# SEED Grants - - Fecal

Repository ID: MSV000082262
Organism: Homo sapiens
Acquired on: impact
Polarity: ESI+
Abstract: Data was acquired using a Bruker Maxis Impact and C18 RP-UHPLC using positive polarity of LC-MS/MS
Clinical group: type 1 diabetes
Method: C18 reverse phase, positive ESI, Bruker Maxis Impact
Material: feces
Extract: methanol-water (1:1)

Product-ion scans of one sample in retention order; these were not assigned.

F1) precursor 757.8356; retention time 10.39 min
strong (>30%): 226.946 496.317 737.476 754.154 754.407 754.657 756.145
medium (5-30%): 409.255 438.272 754.905

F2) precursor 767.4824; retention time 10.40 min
strong (>30%): 744.823 745.156 745.491 745.828 765.163
medium (5-30%): 226.946 746.158 764.909 765.416 765.830

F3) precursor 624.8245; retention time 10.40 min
strong (>30%): 622.008
medium (5-30%): 158.959 216.917 226.946 477.971 539.989 613.162 621.397 622.081 623.013

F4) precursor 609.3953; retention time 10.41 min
strong (>30%): 609.395
weak (<5%): 226.947 447.278 471.330 505.323 605.818 605.987 606.155 606.323 607.721

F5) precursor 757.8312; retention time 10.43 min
strong (>30%): 226.946 409.259 447.282 737.478 754.158 754.409 754.658 754.822 754.902 756.141

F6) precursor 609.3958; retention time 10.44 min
strong (>30%): 609.396
weak (<5%): 605.985 606.153 607.725

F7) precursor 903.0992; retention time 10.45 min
strong (>30%): 903.098
weak (<5%): 117.089 447.279 505.320 563.358 621.401 679.444 737.478 901.257 901.585

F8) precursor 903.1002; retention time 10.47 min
strong (>30%): 903.101
weak (<5%): 226.946 447.281 505.323 563.363 621.399 679.442 737.482 901.593

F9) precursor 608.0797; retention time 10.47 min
strong (>30%): 389.238 409.256 447.278 505.319 604.817 605.653 605.827 605.996 606.159 606.320

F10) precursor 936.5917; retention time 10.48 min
strong (>30%): 902.600 903.101 903.601
medium (5-30%): 904.105 904.597
weak (<5%): 226.950 902.486 902.973 905.122

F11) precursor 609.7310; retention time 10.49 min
strong (>30%): 609.731
weak (<5%): 389.238 447.283 505.322 607.726 607.925 608.127

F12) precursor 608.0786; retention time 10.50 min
strong (>30%): 265.954 389.240 438.277 447.277 505.319 604.827 605.661 605.823 605.989 606.156

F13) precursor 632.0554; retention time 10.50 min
strong (>30%): 226.946 609.397 609.732 610.067
medium (5-30%): 158.961 610.398 616.530 616.730 616.932 629.077

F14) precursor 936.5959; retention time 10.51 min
strong (>30%): 902.598 903.099 903.602
medium (5-30%): 904.105 904.604
weak (<5%): 226.947 903.525

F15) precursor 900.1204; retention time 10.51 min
strong (>30%): 117.088 226.944 389.240 505.322 563.361 621.402 737.477 795.522 897.235 897.493

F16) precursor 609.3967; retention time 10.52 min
strong (>30%): 609.397
weak (<5%): 389.242 447.281

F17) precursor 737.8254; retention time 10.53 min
strong (>30%): 226.947 438.277 713.590 713.781 713.992 722.391 722.590 722.790 722.988 736.141

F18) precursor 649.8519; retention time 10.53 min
strong (>30%): 337.096
medium (5-30%): 226.947 338.102 627.838 634.338 634.539 634.737 635.343 648.344 649.848

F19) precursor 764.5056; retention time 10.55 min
strong (>30%): 744.825 745.158 745.493 764.507
medium (5-30%): 226.947 745.828 746.163 748.802 749.009 761.486

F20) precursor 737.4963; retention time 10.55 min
strong (>30%): 226.946 719.202 722.190 722.391 722.593 722.791
medium (5-30%): 713.390 713.593 713.989 721.394

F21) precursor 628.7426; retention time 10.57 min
strong (>30%): 609.398 609.731 626.335 628.743
medium (5-30%): 226.947 610.064 625.331 625.535 625.737 626.833

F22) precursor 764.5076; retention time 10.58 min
strong (>30%): 744.825 745.159 745.494 764.505
medium (5-30%): 226.947 745.828 748.806 749.009 749.210 761.486

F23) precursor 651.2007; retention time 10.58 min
strong (>30%): 337.097
medium (5-30%): 226.946 338.100 634.340 634.540 642.681 648.342 648.850 649.413 649.666

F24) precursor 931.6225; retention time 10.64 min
strong (>30%): 931.621
weak (<5%): 157.123 186.119 226.948 563.367 621.410 902.601 903.103 903.613 930.005

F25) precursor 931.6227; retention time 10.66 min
strong (>30%): 931.622
weak (<5%): 216.917 226.947 505.322 679.443 680.449 737.485 902.611 903.104 930.005

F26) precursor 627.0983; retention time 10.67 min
strong (>30%): 158.962 216.919 226.948 625.331 625.485 625.537
medium (5-30%): 438.280 447.282 613.334 616.933

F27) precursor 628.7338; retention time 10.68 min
strong (>30%): 628.734
weak (<5%): 226.942 389.234 625.328 625.526 625.730 625.925 626.322

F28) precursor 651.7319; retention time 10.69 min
strong (>30%): 337.092 628.735 629.068 629.402
medium (5-30%): 338.095 629.740 630.072 649.839 650.007 650.172

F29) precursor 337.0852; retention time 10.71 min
strong (>30%): 337.085
weak (<5%): 335.167

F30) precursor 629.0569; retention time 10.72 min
strong (>30%): 629.057
weak (<5%): 389.229 625.717 626.314

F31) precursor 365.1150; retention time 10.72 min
strong (>30%): 90.972 158.956 365.115
medium (5-30%): 226.940 243.085
weak (<5%): 363.185

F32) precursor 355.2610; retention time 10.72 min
strong (>30%): 355.263
medium (5-30%): 80.944 90.972 158.954

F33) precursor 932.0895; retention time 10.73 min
strong (>30%): 932.090
weak (<5%): 157.095 186.114 226.941 447.268 563.340 621.381 737.457 795.493 930.581

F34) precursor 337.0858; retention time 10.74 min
strong (>30%): 337.085
medium (5-30%): 335.166
weak (<5%): 335.197

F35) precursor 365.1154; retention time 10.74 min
strong (>30%): 90.971 158.956 365.115
medium (5-30%): 226.938
weak (<5%): 129.980 159.959 243.079

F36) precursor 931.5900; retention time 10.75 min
strong (>30%): 931.589
weak (<5%): 117.084 389.229 447.265 505.308 563.340 621.381 679.419 853.538

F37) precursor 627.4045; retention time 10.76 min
strong (>30%): 216.911 226.939 389.229 438.263 447.265 563.339 621.387 625.316 625.518 625.717

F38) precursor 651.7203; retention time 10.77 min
strong (>30%): 337.085 628.725 629.059 629.394
medium (5-30%): 338.088 629.730 630.063 648.403 649.993 651.728

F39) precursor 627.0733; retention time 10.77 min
strong (>30%): 216.911 226.939 389.230 447.268 621.379 625.316 625.516
medium (5-30%): 158.956 505.307 563.348

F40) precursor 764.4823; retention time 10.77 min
strong (>30%): 764.483
medium (5-30%): 226.940
weak (<5%): 216.911 438.263 740.184 744.802 745.134 745.466 748.787 749.189

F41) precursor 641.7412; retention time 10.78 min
strong (>30%): 389.227 447.269 505.303 621.373 625.318 625.519 625.718 627.821 627.990 628.150

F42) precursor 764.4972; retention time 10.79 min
strong (>30%): 764.497
weak (<5%): 226.943 467.295 722.380 744.814 745.149 745.478 748.798 748.996 749.201

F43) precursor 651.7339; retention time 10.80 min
strong (>30%): 337.093 628.737 629.071 629.406 629.740 648.417
medium (5-30%): 338.094 648.750 649.842 651.743

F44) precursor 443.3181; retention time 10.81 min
strong (>30%): 443.319
medium (5-30%): 259.024 315.087 333.093 389.156
weak (<5%): 129.982 158.963 179.063 371.150 441.337

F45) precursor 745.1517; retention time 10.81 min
strong (>30%): 745.151
medium (5-30%): 226.943 731.190 731.389 741.472 742.899 743.142 743.393 743.468 743.650

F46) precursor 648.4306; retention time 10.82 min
strong (>30%): 337.100 628.749 629.083 629.415 648.431
medium (5-30%): 338.102 629.753 634.148 635.177 645.357

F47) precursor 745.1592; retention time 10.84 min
strong (>30%): 743.153 745.166
medium (5-30%): 226.949 731.402 731.603 741.480 741.823 742.909 743.406 743.485

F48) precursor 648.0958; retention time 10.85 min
strong (>30%): 337.099 648.097
medium (5-30%): 338.103 628.749 629.082 629.416 629.754
weak (<5%): 158.963 634.345 635.179

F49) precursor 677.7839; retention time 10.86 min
strong (>30%): 337.100 365.131
medium (5-30%): 226.946 366.134 660.757 660.966 664.866 675.182 675.431 677.779

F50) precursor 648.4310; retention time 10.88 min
strong (>30%): 648.431
medium (5-30%): 337.100 628.750 629.086
weak (<5%): 338.103 629.418 629.752 634.346 635.175 635.345

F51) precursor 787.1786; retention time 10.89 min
strong (>30%): 764.178 764.511 764.849
medium (5-30%): 226.948 765.180 765.516 784.029 784.239 784.845 787.184

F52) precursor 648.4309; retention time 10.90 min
strong (>30%): 648.431
medium (5-30%): 337.100
weak (<5%): 338.102 447.287 628.750 629.083 629.420 635.180 635.349 635.515

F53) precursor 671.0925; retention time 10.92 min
strong (>30%): 648.096 648.431 648.767 649.100 669.565
medium (5-30%): 226.947 649.437 657.189 660.763 669.367

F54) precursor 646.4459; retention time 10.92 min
strong (>30%): 337.101 642.952 643.151 643.351
medium (5-30%): 616.739 634.348 635.344 643.552 643.759 644.104

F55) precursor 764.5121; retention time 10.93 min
strong (>30%): 764.515
weak (<5%): 216.920 226.949 438.280 467.300 554.361 741.149 748.815 749.217 762.761

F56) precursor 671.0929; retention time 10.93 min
strong (>30%): 648.097 648.432 648.767 649.101
medium (5-30%): 226.949 265.958 649.432 660.765 669.365 669.570

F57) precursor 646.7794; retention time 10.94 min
strong (>30%): 337.100
medium (5-30%): 409.260 447.283 634.147 634.343 634.551 643.149 643.351 643.549 643.751

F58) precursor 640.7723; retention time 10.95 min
strong (>30%): 625.547 638.083 638.416 638.752 639.077
medium (5-30%): 380.241 389.247 409.264 625.343 628.008

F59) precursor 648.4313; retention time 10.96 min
strong (>30%): 648.432
weak (<5%): 337.101 338.103 380.243 389.245 447.284 505.329 563.369 635.180 635.344

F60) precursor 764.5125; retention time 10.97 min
strong (>30%): 764.515
weak (<5%): 216.919 226.948 380.242 409.262 438.282 737.492 748.816 749.009 749.214
